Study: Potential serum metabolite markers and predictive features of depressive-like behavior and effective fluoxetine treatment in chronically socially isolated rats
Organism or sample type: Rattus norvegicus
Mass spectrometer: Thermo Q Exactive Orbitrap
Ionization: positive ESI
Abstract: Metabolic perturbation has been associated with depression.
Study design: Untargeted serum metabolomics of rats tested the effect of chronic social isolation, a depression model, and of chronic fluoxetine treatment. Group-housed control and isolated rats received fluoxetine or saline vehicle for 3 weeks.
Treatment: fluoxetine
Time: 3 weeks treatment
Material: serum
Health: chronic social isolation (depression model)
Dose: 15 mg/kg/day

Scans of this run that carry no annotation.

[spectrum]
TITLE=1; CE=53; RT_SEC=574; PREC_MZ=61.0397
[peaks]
[61.040, 100],
[61.085, 3],
[61.065, 1]

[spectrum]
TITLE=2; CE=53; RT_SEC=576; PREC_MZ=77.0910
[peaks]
[59.068, 100],
[77.091, 56],
[61.065, 38],
[60.057, 8],
[57.052, 4]

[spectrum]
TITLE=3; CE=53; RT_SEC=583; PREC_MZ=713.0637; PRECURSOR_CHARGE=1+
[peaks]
[91.951, 100],
[338.284, 67],
[596.334, 65],
[191.035, 60],
[116.897, 59],
[137.938, 57],
[56.028, 47]

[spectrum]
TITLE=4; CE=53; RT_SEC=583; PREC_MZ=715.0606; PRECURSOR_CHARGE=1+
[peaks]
[495.664, 100],
[110.544, 92],
[50.319, 89],
[88.606, 89],
[57.002, 83],
[71.307, 83],
[58.944, 74]

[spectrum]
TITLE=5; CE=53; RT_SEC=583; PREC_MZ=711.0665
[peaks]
[346.182, 100],
[139.314, 98],
[120.821, 89],
[85.436, 84],
[356.218, 82],
[75.599, 77],
[79.784, 74]

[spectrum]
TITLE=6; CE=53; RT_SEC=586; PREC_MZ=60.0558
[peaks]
[60.056, 100],
[60.081, 1]

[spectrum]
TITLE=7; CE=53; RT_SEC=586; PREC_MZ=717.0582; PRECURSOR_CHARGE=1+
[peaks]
[91.950, 100],
[697.683, 29],
[304.328, 28],
[62.022, 25]

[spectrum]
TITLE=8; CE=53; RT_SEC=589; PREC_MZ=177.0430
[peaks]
[91.950, 100],
[62.595, 47],
[136.632, 47],
[80.124, 38]

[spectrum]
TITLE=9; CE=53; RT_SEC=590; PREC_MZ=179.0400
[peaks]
[125.016, 100],
[99.000, 26],
[91.951, 19]

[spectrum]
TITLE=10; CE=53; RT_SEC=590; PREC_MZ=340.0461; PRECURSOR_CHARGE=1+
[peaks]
[156.920, 100],
[112.376, 95],
[79.787, 88],
[69.041, 82],
[57.149, 81],
[62.689, 80]

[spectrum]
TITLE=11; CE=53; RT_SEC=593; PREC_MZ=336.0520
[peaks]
[193.943, 100],
[130.090, 95],
[70.911, 87],
[185.094, 87]

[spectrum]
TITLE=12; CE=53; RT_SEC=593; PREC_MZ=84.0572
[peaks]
[56.050, 100],
[82.065, 24],
[52.994, 17]
